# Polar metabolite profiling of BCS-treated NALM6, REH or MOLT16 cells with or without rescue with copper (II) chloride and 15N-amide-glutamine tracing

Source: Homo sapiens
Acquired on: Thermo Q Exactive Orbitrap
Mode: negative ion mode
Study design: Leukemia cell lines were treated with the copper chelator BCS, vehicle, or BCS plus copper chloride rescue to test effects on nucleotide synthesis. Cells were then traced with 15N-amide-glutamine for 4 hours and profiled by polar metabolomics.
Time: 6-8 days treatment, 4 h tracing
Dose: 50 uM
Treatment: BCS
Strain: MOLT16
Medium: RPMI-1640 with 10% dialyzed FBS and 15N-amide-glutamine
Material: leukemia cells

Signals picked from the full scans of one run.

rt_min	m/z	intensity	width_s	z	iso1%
7.24	121.001	1.9e6	10	-	-
7.24	142.016	1.7e6	12	-	-
7.24	146.047	1.5e6	10	-	-
7.24	165.998	1.4e6	10	-	-
7.24	151.053	1.2e6	12	-	-
7.24	207.052	1.1e6	10	-	-
7.24	177.042	1.0e6	56	-	-
7.24	247.047	9.2e5	9	1	11
7.24	203.038	8.6e5	7	-	-
7.24	342.095	8.6e5	12	1	21
7.24	135.058	8.4e5	15	-	-
7.24	140.001	8.1e5	12	-	-
7.24	557.018	8.0e5	8	1	22
7.24	158.016	7.2e5	7	-	-
7.24	116.037	7.0e5	13	-	-
7.24	452.042	5.3e5	9	1	13
7.24	291.036	4.7e5	13	-	-
7.24	169.063	4.3e5	13	-	-
7.24	407.064	3.6e5	10	-	-
7.24	523.133	3.6e5	10	1	26
7.24	271.058	3.6e5	11	-	-
7.24	513.047	3.5e5	9	1	25
7.24	258.062	3.0e5	13	-	-
7.24	192.053	2.9e5	10	-	-
7.24	246.031	2.8e5	8	-	-
7.24	359.111	2.7e5	13	-	-
7.24	381.031	2.5e5	8	-	-
7.24	202.073	2.5e5	9	-	-
7.24	72.993	2.4e5	22	-	-
7.24	152.084	2.4e5	13	-	-
7.24	143.037	2.4e5	56	-	-
7.24	203.057	2.3e5	12	-	-
7.24	457.057	2.3e5	12	-	-
7.24	204.052	2.2e5	12	-	-
7.24	353.073	2.2e5	9	-	-
7.24	383.969	2.2e5	11	-	-
7.24	122.008	2.0e5	7	-	-
7.24	579.001	2.0e5	9	-	-
7.24	229.959	1.9e5	13	-	-
7.24	197.058	1.9e5	9	-	-
7.24	169.016	1.9e5	13	-	-
7.24	200.058	1.8e5	15	-	-
7.24	429.079	1.8e5	12	-	-
7.24	125.004	1.7e5	10	-	-
7.24	244.008	1.7e5	10	-	-
7.24	232.047	1.6e5	4	-	-
7.24	466.085	1.6e5	12	-	-
7.24	156.032	1.6e5	9	-	-
7.24	137.026	1.6e5	15	-	-
7.24	331.079	1.5e5	10	-	-
7.24	225.053	1.5e5	7	-	-
7.24	112.042	1.5e5	10	-	-
7.24	280.069	1.4e5	9	-	-
7.24	380.056	1.4e5	7	-	-
7.24	184.063	1.4e5	6	-	-
7.24	254.079	1.4e5	7	-	-
7.26	385.090	1.8e6	12	1	18
7.26	313.105	9.2e5	11	1	17
7.26	256.047	7.4e5	10	1	18
7.26	439.046	6.0e5	8	1	18
7.26	303.084	5.0e5	13	-	-
7.26	288.976	2.9e5	10	-	-
7.26	322.997	2.9e5	9	-	-
7.26	377.054	1.8e5	9	-	-
7.27	123.058	1.4e6	12	-	-
7.27	217.036	1.1e6	9	-	-
7.27	231.052	1.0e6	12	1	11
7.27	113.037	6.9e5	10	-	-
7.27	183.079	6.7e5	13	-	-
7.27	174.042	6.7e5	13	-	-
7.27	413.085	6.2e5	12	-	-
7.27	203.021	6.1e5	9	-	-
7.27	199.026	6.0e5	10	-	-
7.27	333.047	5.9e5	9	-	-
7.27	197.032	5.6e5	12	-	-
7.27	287.042	5.5e5	12	-	-
7.27	301.068	4.7e5	9	-	-
7.27	133.016	4.2e5	13	-	-
7.27	124.005	4.1e5	10	-	-
7.27	283.094	4.0e5	11	-	-
7.27	245.031	3.9e5	10	-	-
7.27	158.024	3.5e5	10	-	-
7.27	311.053	3.5e5	9	-	-
7.27	289.057	3.4e5	10	-	-
7.27	126.021	3.4e5	15	-	-
7.27	381.971	3.1e5	7	-	-
7.27	447.060	2.9e5	10	-	-
7.27	73.030	2.8e5	10	-	-
7.27	181.063	2.7e5	20	-	-
7.27	263.041	2.6e5	13	-	-
7.27	189.042	2.6e5	10	-	-
7.27	115.042	2.3e5	83	-	-
7.27	417.049	2.2e5	9	-	-
7.27	425.085	1.9e5	9	-	-
7.27	163.053	1.8e5	12	-	-
7.27	395.180	1.6e5	10	-	-
7.29	335.063	2.0e6	11	1	13
7.29	241.021	1.2e6	10	-	-
7.29	365.011	2.5e5	10	-	-
7.29	273.074	1.7e6	12	1	11
7.29	71.014	1.3e6	10	-	-
7.29	157.027	1.0e6	10	-	-
7.29	141.021	9.7e5	13	-	-
7.29	150.003	9.6e5	10	-	-
7.29	518.964	6.8e5	10	1	24
7.29	201.983	5.0e5	13	-	-
7.29	187.026	4.4e5	10	-	-
7.29	133.042	4.2e5	12	-	-
7.29	192.035	3.1e5	9	-	-
7.29	202.037	3.0e5	12	-	-
7.29	136.042	2.8e5	78	-	-
7.29	193.036	2.7e5	12	-	-
7.29	257.031	2.5e5	10	-	-
7.29	319.068	1.9e5	12	-	-
7.29	577.117	1.8e5	13	-	-
7.29	286.057	1.7e5	10	-	-
7.29	291.975	1.6e5	10	-	-
7.29	311.089	1.5e5	10	-	-
7.29	239.032	1.5e5	8	-	-
7.29	333.028	1.5e5	3	-	-
7.29	318.047	1.4e5	14	-	-
7.29	227.068	1.4e5	13	-	-
7.31	229.084	3.1e5	11	-	-
7.31	473.087	1.7e5	9	-	-
7.32	161.011	1.9e6	10	-	-
7.32	83.014	7.9e5	26	-	-
7.32	201.089	6.8e5	25	-	-
7.32	493.065	6.3e5	11	-	-
7.32	88.988	5.4e5	16	-	-
7.32	353.037	3.8e5	6	-	-
7.32	504.081	3.4e5	7	-	-
7.32	143.109	3.0e5	86	-	-
7.32	141.069	2.7e5	12	-	-
7.32	215.068	2.5e5	12	-	-
7.32	492.068	2.2e5	6	-	-
7.32	405.048	2.0e5	6	-	-
7.32	423.060	1.9e5	10	-	-
7.32	199.074	1.7e5	16	-	-
7.32	213.053	1.7e5	7	-	-
7.32	154.982	1.6e5	16	-	-
7.32	242.068	1.5e5	11	-	-
7.32	105.047	1.4e5	9	-	-
7.32	221.031	1.4e5	10	-	-
7.32	475.055	1.4e5	9	-	-
7.32	264.073	1.4e5	4	-	-
7.34	275.022	1.4e6	11	1	11
7.34	275.997	8.8e5	23	1	16
7.34	373.023	4.2e5	11	-	-
7.34	360.027	3.8e5	6	-	-
7.34	274.026	3.7e5	10	-	-
7.34	485.079	2.0e5	15	-	-
7.34	361.023	1.4e6	8	1	14
7.34	120.072	7.3e5	20	-	-
7.34	307.068	5.9e5	13	-	-
7.34	171.043	5.4e5	13	-	-
7.34	187.099	4.6e5	16	-	-
7.34	273.062	3.2e5	20	-	-
7.34	131.000	2.3e5	13	-	-
7.34	188.021	2.3e5	15	-	-
7.34	631.109	2.3e5	9	-	-
7.34	118.053	1.8e5	15	-	-
7.34	289.021	1.7e5	6	-	-
7.34	433.044	1.6e5	6	-	-
7.36	315.017	3.3e5	7	-	-
7.37	275.980	1.4e6	3	-	-
7.37	122.993	1.0e6	6	-	-
7.37	273.977	8.6e5	3	2	27
7.37	303.975	5.5e5	3	-	-
7.37	261.981	3.8e5	3	-	-
7.37	232.974	3.7e5	3	-	-
7.37	395.172	3.7e5	5	-	-
7.37	191.011	3.4e5	6	-	-
7.37	406.993	3.3e5	9	-	-
7.37	594.982	3.0e5	6	-	-
7.37	113.998	2.7e5	12	-	-
7.37	233.982	2.6e5	2	-	-
7.37	191.029	2.4e5	7	-	-
7.37	334.991	2.3e5	10	-	-
7.37	193.009	2.3e5	10	-	-
7.37	394.764	2.0e5	4	-	-
7.37	245.982	1.9e5	2	-	-
7.37	104.036	1.8e5	13	-	-
7.37	227.203	1.4e5	15	-	-
7.38	381.041	1.7e5	13	1	41
7.39	126.907	8.6e5	10	-	-
7.39	201.053	5.8e5	25	-	-
7.39	593.960	4.8e5	12	-	-
7.39	296.476	4.0e5	7	2	23
7.39	367.007	3.2e5	19	1	22
7.39	317.052	3.1e5	20	-	-
7.39	217.017	1.7e5	10	-	-
7.41	405.029	8.5e5	10	-	-
7.41	85.030	2.2e6	16	-	-
7.41	322.004	1.1e6	13	1	15
7.41	255.063	8.6e5	20	-	-
7.41	278.013	7.5e5	12	1	17
7.41	212.058	2.6e5	67	-	-
7.41	343.029	2.2e5	8	-	-
7.41	266.060	2.0e5	15	-	-
7.41	237.125	1.5e5	22	-	-
